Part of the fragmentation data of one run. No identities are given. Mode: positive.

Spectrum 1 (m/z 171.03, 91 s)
148.019/1.00
130.008/0.57
120.024/0.45
102.013/0.03
97.008/0.76
89.071/0.02
78.997/0.09

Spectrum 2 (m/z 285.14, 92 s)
281.186/0.22
279.135/0.02
274.953/0.02
270.961/0.02
267.135/0.02
267.100/0.02
266.162/0.04
263.176/0.02
261.956/0.02
258.958/0.02
256.965/0.05
251.139/0.04
248.153/0.08
247.958/0.05
246.117/0.05
245.113/1.00
241.040/0.05
235.144/0.06
233.129/0.04
230.090/0.11
228.087/0.05
209.093/0.02
205.040/0.02
197.092/0.02
186.100/0.17
154.086/0.02
138.055/0.02
105.037/0.02

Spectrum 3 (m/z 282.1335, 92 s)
282.134/1.00
264.122/0.02
254.003/0.02
240.124/0.05
236.128/0.29
235.993/0.03
224.092/0.12
222.963/0.03
222.112/0.03
218.118/0.03
194.118/0.10
191.107/0.05
178.086/0.13
176.107/0.03
160.076/0.03
152.107/0.11
151.076/0.09
149.096/0.09
134.097/0.02
132.081/0.02
131.085/0.02
120.081/0.02
111.081/0.02
107.086/0.02
105.070/0.02
96.081/0.02
94.066/0.02
80.050/0.02

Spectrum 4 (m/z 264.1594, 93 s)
264.160/0.99
261.957/0.02
256.964/0.08
254.003/0.05
247.959/0.06
246.111/0.03
241.105/0.01
240.972/0.25
235.993/0.07
233.961/0.01
222.961/1.00
202.127/0.03
201.124/0.05
196.097/0.10
194.966/0.04
192.003/0.03
186.100/0.02
181.146/0.02
180.138/0.01
178.971/0.17
173.006/0.01
166.971/0.01
152.143/0.01

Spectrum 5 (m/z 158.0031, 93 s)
158.003/0.02
148.018/0.01
130.008/0.01
125.002/1.00
106.992/0.57
97.008/0.46
78.997/0.13

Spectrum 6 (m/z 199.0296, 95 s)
188.973/0.02
176.014/0.30
175.985/0.02
174.985/0.01
158.003/0.45
148.019/0.02
130.008/0.01
125.003/1.00
106.992/0.40
97.008/0.19
78.997/0.04

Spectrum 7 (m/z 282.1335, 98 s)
282.134/1.00
264.122/0.02
240.123/0.06
236.128/0.30
235.993/0.01
224.092/0.13
222.961/0.02
222.113/0.03
218.118/0.02
209.118/0.01
206.082/0.02
194.118/0.10
191.107/0.05
190.123/0.01
178.086/0.15
176.107/0.02
160.076/0.04
151.076/0.08
149.096/0.08
132.081/0.03
131.086/0.02
126.055/0.01
111.081/0.02
107.086/0.02
105.070/0.03
94.065/0.01
93.070/0.01
80.050/0.01

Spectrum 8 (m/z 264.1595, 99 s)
264.160/1.00
261.955/0.01
256.964/0.04
254.003/0.03
247.959/0.04
246.150/0.01
246.111/0.02
241.104/0.01
240.972/0.19
236.129/0.01
235.993/0.05
233.962/0.01
222.961/0.73
218.118/0.01
196.097/0.12
194.966/0.03
192.003/0.02
181.146/0.02
180.138/0.01
178.971/0.12
173.006/0.01
166.972/0.01
150.128/0.01
84.081/0.01
82.065/0.01

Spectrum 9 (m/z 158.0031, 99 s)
158.003/0.02
148.018/0.01
130.008/0.01
125.002/1.00
106.992/0.54
97.008/0.43
78.997/0.12

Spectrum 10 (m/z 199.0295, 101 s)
188.973/0.02
176.014/0.30
175.985/0.02
174.985/0.01
158.003/0.46
148.019/0.02
130.008/0.01
125.003/1.00
106.992/0.41
97.008/0.19
78.997/0.04

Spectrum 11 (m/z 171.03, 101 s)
148.019/1.00
130.008/0.54
126.092/0.01
125.060/0.01
120.024/0.43
102.013/0.03
97.008/0.78
89.071/0.02
78.997/0.09

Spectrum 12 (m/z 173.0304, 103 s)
173.029/0.02
150.014/1.00
149.941/0.05
145.035/0.01
132.004/0.18
131.930/0.01
122.019/0.62
104.008/0.02
99.003/0.11
97.008/0.03
90.903/0.02

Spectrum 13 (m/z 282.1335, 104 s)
282.134/1.00
264.123/0.02
240.123/0.06
236.128/0.30
235.993/0.01
224.092/0.13
222.113/0.03
218.117/0.02
209.117/0.01
206.082/0.01
194.118/0.10
191.107/0.06
190.123/0.01
178.087/0.16
176.107/0.02
172.061/0.01
160.076/0.04
151.076/0.09
149.096/0.08
133.065/0.01
132.081/0.02
131.086/0.02
111.081/0.02
107.086/0.02
105.070/0.03
94.065/0.02
93.070/0.01
80.050/0.02

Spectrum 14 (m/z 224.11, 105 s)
224.114/1.00
211.920/0.01
209.091/0.47
208.083/0.01
206.155/0.02
206.116/0.02
206.080/0.02
201.034/0.01
200.996/0.01
200.972/0.03
195.970/0.02
194.966/0.02
194.067/0.01
191.080/0.01
185.941/0.01
183.925/0.03
179.975/0.15
178.971/0.09
178.085/0.02
177.957/0.03
174.994/0.01
166.972/0.02
159.969/0.01
156.984/0.01
155.975/0.04
141.959/0.01
113.964/0.01
110.097/0.01

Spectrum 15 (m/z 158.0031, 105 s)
158.003/0.02
148.018/0.01
130.008/0.01
125.002/1.00
106.992/0.56
97.008/0.45
78.997/0.13

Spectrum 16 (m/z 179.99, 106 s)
176.989/0.01
174.985/1.00
162.090/0.02
162.055/0.02
156.987/0.17
156.975/0.05
152.070/0.02
148.076/0.04
121.065/0.12
91.054/0.08
88.076/0.01

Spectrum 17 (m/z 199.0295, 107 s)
188.973/0.02
176.014/0.29
175.984/0.02
158.003/0.45
148.019/0.02
130.008/0.01
125.003/1.00
106.992/0.40
97.008/0.18
78.997/0.03

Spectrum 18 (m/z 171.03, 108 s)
148.019/1.00
130.008/0.55
126.092/0.02
120.024/0.44
102.013/0.03
97.008/0.74
89.071/0.02
88.953/0.01
78.997/0.09

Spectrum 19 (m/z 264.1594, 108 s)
264.160/1.00
256.964/0.03
254.003/0.03
247.959/0.03
246.111/0.03
241.065/0.01
240.972/0.16
235.993/0.04
233.961/0.01
222.961/0.63
218.119/0.01
196.097/0.13
194.966/0.03
192.003/0.02
181.147/0.03
180.138/0.02
178.971/0.12
173.006/0.01
166.972/0.01
150.128/0.01

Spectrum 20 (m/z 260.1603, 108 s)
257.961/0.03
248.956/0.01
243.964/0.01
243.134/0.45
242.150/1.00
236.950/0.07
225.125/0.05
214.064/0.01
213.987/0.01
208.955/0.04
198.112/0.03
198.001/0.01
197.129/0.54
196.145/0.17
143.118/0.01
141.066/0.05
132.102/0.44
129.066/0.07
109.076/0.01
101.071/0.07
86.097/0.40
84.045/0.35
83.061/0.37

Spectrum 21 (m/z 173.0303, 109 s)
173.030/0.02
150.014/1.00
149.941/0.05
132.004/0.20
131.930/0.01
122.019/0.64
104.009/0.01
99.003/0.11
97.008/0.03
90.903/0.02

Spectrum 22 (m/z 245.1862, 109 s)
245.186/1.00
227.176/0.11
227.140/0.03
227.049/0.01
217.029/0.02
216.954/0.01
210.149/0.03
210.113/0.05
209.165/0.23
201.034/0.04
199.055/0.01
199.018/0.02
182.118/0.02
175.019/0.01
173.039/0.01
140.107/0.07
120.081/0.02
117.139/0.08
111.044/0.02
100.112/0.94
100.076/0.02
95.049/0.01
86.097/0.01
83.086/0.04

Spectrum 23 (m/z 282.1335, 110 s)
282.134/1.00
264.123/0.02
240.123/0.06
236.128/0.30
224.092/0.14
222.113/0.03
218.118/0.03
206.081/0.01
194.118/0.11
191.107/0.05
190.123/0.01
178.086/0.15
176.107/0.02
172.061/0.01
164.071/0.01
163.112/0.01
160.076/0.04
151.076/0.09
149.096/0.09
132.081/0.02
131.086/0.02
126.055/0.01
111.080/0.02
107.086/0.02
105.070/0.02
94.065/0.01
93.070/0.01
80.050/0.01

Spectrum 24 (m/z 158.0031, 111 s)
158.003/0.02
148.018/0.01
130.008/0.01
125.002/1.00
106.992/0.53
97.008/0.43
78.997/0.11

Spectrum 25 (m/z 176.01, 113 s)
176.014/0.15
166.029/0.01
158.003/0.24
148.019/0.04
130.008/0.02
125.003/1.00
120.024/0.01
106.992/0.41
97.008/0.26
78.997/0.05

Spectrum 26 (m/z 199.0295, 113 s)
188.973/0.02
176.014/0.31
175.984/0.02
158.003/0.46
148.019/0.02
130.008/0.01
125.003/1.00
106.992/0.40
97.008/0.19
78.997/0.04

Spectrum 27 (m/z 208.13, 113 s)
208.134/0.37
202.980/0.02
190.123/0.01
190.086/0.03
184.970/1.00
174.985/0.27
173.982/0.01
166.972/0.02
162.092/0.01
156.975/0.02
149.060/0.03
131.049/0.09
107.049/0.03
103.054/0.04
91.054/0.04
84.960/0.02

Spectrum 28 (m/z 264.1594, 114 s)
264.160/1.00
256.964/0.01
254.003/0.02
247.958/0.01
246.150/0.01
246.111/0.03
240.972/0.08
236.128/0.01
235.993/0.03
222.962/0.33
218.118/0.01
196.097/0.15
194.967/0.01
192.003/0.01
181.146/0.03
180.139/0.02
180.088/0.02
178.971/0.05
178.087/0.01
173.006/0.01
150.128/0.01
110.097/0.01
97.029/0.01
82.066/0.01

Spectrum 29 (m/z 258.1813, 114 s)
258.180/0.11
241.155/0.34
241.131/0.01
234.952/0.11
224.128/0.11
213.160/0.03
213.124/0.02
206.118/0.09
195.114/0.02
180.138/0.02
178.123/0.02
131.118/0.07
128.071/0.13
114.091/1.00
111.044/0.05
100.076/0.05
97.065/0.02
96.081/0.12
82.065/0.01

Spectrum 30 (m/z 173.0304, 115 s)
173.030/0.02
150.014/1.00
149.941/0.04
132.004/0.19
122.019/0.61
104.009/0.01
99.003/0.11
97.008/0.03
90.903/0.02

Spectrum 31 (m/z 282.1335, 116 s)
282.133/1.00
264.123/0.02
240.123/0.06
236.128/0.32
224.092/0.14
222.113/0.03
218.118/0.02
209.117/0.01
206.081/0.02
194.118/0.11
191.107/0.06
190.123/0.01
178.086/0.16
176.107/0.02
172.061/0.01
164.071/0.01
160.076/0.04
151.075/0.09
149.096/0.08
132.081/0.03
131.086/0.02
126.055/0.01
111.080/0.02
107.086/0.02
105.070/0.02
94.065/0.02
93.070/0.01
80.050/0.02

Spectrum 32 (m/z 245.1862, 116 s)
245.186/1.00
227.176/0.11
227.141/0.02
210.149/0.04
210.113/0.02
209.165/0.23
201.034/0.01
200.128/0.03
182.154/0.02
182.118/0.01
142.050/0.01
140.107/0.01
139.087/0.01
117.139/0.08
111.044/0.02
101.060/0.01
100.112/0.97
100.076/0.02
83.086/0.04

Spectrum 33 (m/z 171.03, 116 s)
148.019/1.00
130.008/0.55
129.102/0.02
120.024/0.44
102.013/0.03
97.008/0.76
89.071/0.02
78.997/0.09

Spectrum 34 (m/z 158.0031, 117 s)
158.003/0.02
148.018/0.01
130.008/0.01
125.002/1.00
106.992/0.52
97.008/0.45
78.997/0.11

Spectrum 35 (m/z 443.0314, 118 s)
443.031/1.00
425.072/0.04
397.070/0.02
379.063/0.02
316.126/0.04
315.119/0.05
307.076/0.02
301.102/0.07
287.124/0.19
285.108/0.15
269.113/0.05
267.097/0.04
263.084/0.01
259.094/0.02
257.114/0.02
253.082/0.07
239.104/0.04
229.119/0.01
229.083/0.02
228.075/0.08
226.095/0.03
211.073/0.04
210.077/0.05
196.061/0.01
184.060/0.01
182.082/0.02
138.055/0.01
108.044/0.08

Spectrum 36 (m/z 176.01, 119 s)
176.014/0.15
166.029/0.01
158.003/0.24
148.019/0.04
130.008/0.02
125.003/1.00
120.024/0.01
106.992/0.40
97.008/0.26
78.997/0.05

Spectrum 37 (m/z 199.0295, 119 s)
188.973/0.02
176.014/0.29
175.985/0.01
158.003/0.43
148.019/0.02
130.008/0.01
125.003/1.00
106.992/0.40
97.008/0.19
78.997/0.03

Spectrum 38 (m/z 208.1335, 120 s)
208.133/0.77
202.979/0.02
190.123/0.02
190.085/0.02
184.969/1.00
174.985/0.27
173.983/0.02
166.972/0.02
162.091/0.01
156.975/0.02
149.060/0.07
131.049/0.21
107.049/0.07
103.054/0.09
84.960/0.02
79.054/0.01

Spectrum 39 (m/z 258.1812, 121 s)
258.180/0.11
241.155/0.35
240.086/0.01
234.952/0.05
224.129/0.12
213.160/0.03
206.118/0.09
180.138/0.02
178.123/0.03
131.118/0.08
128.071/0.15
114.092/1.00
111.044/0.04
100.076/0.06
97.065/0.02
96.081/0.11

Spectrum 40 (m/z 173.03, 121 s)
173.029/0.02
150.014/1.00
149.941/0.03
145.035/0.01
132.004/0.20
122.019/0.62
104.009/0.01
99.003/0.11
97.008/0.03
90.903/0.01

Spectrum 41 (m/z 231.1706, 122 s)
231.171/0.15
214.144/0.67
213.160/0.12
213.035/0.02
203.050/0.04
196.133/0.34
189.035/0.01
187.054/0.01
186.149/0.16
185.165/0.01
185.129/0.05
185.039/0.01
184.982/0.03
168.139/0.12
166.971/0.06
140.070/0.04
131.118/0.09
128.071/0.12
118.086/0.02
114.092/0.32
112.076/0.03
111.044/0.08
107.086/0.02
104.107/0.05
100.076/0.08
87.081/0.05
86.097/1.00
83.049/0.02

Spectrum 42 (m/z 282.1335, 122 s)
282.133/1.00
264.122/0.02
240.123/0.06
236.128/0.30
224.092/0.15
222.113/0.03
218.118/0.03
209.117/0.02
206.081/0.02
194.118/0.11
191.107/0.07
190.123/0.01
178.086/0.14
176.107/0.02
172.060/0.01
164.071/0.01
163.112/0.01
160.076/0.03
151.075/0.10
149.096/0.10
132.081/0.02
131.086/0.02
111.080/0.03
107.086/0.02
105.070/0.03
94.065/0.02
93.070/0.01
80.050/0.01

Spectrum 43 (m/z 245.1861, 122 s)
245.186/1.00
227.176/0.10
227.141/0.02
210.149/0.04
210.114/0.01
209.165/0.23
200.128/0.04
182.154/0.02
139.087/0.01
117.139/0.07
111.044/0.02
101.060/0.02
100.112/0.90
100.076/0.02
88.112/0.01
83.086/0.04

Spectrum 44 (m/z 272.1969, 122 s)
272.198/0.78
255.170/0.09
254.188/0.06
254.113/0.03
244.202/0.14
227.176/0.18
227.141/0.02
226.192/0.04
210.150/0.02
210.113/0.03
209.165/0.29
182.118/0.02
169.062/0.03
151.050/0.03
139.087/0.03
128.107/0.09
128.071/0.05
117.139/0.05
116.071/0.03
114.092/0.02
111.044/0.02
110.060/0.02
100.112/1.00
100.076/0.02
87.044/0.02
86.097/0.02
84.045/0.02
83.086/0.07

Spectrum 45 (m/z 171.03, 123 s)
148.019/1.00
130.008/0.57
120.024/0.43
113.071/0.01
102.013/0.03
97.008/0.76
89.071/0.02
78.997/0.10

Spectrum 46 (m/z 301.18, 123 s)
301.178/1.00
290.955/0.09
286.151/0.06
283.167/0.09
283.137/0.05
283.078/0.02
282.941/0.04
273.139/0.14
273.056/0.04
272.943/0.39
255.082/0.02
255.046/0.05
244.949/0.25
240.124/0.06
237.129/0.02
227.050/0.02
222.113/0.04
213.124/0.10
201.035/0.02
194.119/0.02
135.080/0.02
133.101/0.02
133.065/0.02
123.080/0.02
113.060/0.01
105.070/0.02
97.008/0.01
95.049/0.02

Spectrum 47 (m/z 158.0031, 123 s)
158.003/0.02
148.018/0.01
130.008/0.01
125.002/1.00
106.992/0.52
97.008/0.45
78.997/0.11

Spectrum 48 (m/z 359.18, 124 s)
359.183/1.00
344.159/0.06
341.090/0.01
330.943/0.03
323.077/0.01
320.957/0.02
302.947/0.03
300.168/0.09
295.080/0.02
271.129/0.15
269.059/0.01
253.066/0.01
245.133/0.01
245.112/0.02
227.139/0.18
222.962/0.01
200.116/0.01
199.108/0.01
186.100/0.06
143.086/0.01
129.103/0.01
86.097/0.01
84.081/0.01

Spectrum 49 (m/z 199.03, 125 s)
188.973/0.01
176.014/0.29
175.984/0.01
158.003/0.43
148.019/0.02
130.008/0.01
125.003/1.00
106.992/0.40
97.008/0.18
78.997/0.03

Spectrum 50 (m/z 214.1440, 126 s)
214.143/1.00
208.980/0.12
206.983/0.04
196.133/0.50
196.096/0.06
195.969/0.04
191.049/0.08
191.012/0.06
188.973/0.06
186.149/0.21
178.122/0.04
168.139/0.22
168.101/0.04
168.065/0.04
154.123/0.11
154.086/0.04
150.091/0.04
149.940/0.06
140.071/0.09
136.112/0.15
133.101/0.07
128.070/0.10
119.086/0.09
112.076/0.06
111.044/0.08
100.075/0.05
87.080/0.05
86.097/0.42

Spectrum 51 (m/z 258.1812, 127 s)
258.182/0.14
241.155/0.35
234.952/0.02
224.129/0.13
213.160/0.03
206.118/0.08
180.139/0.01
178.123/0.03
131.118/0.08
128.071/0.15
114.091/1.00
111.044/0.04
100.076/0.05
97.065/0.02
96.081/0.10

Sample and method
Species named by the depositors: Pseudonitzschia
MS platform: Q-Exactive
Material: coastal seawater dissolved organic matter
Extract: unfiltered
Setting: coastal seawater site
Title: Pseudonitzschia Metabolomes
Accession: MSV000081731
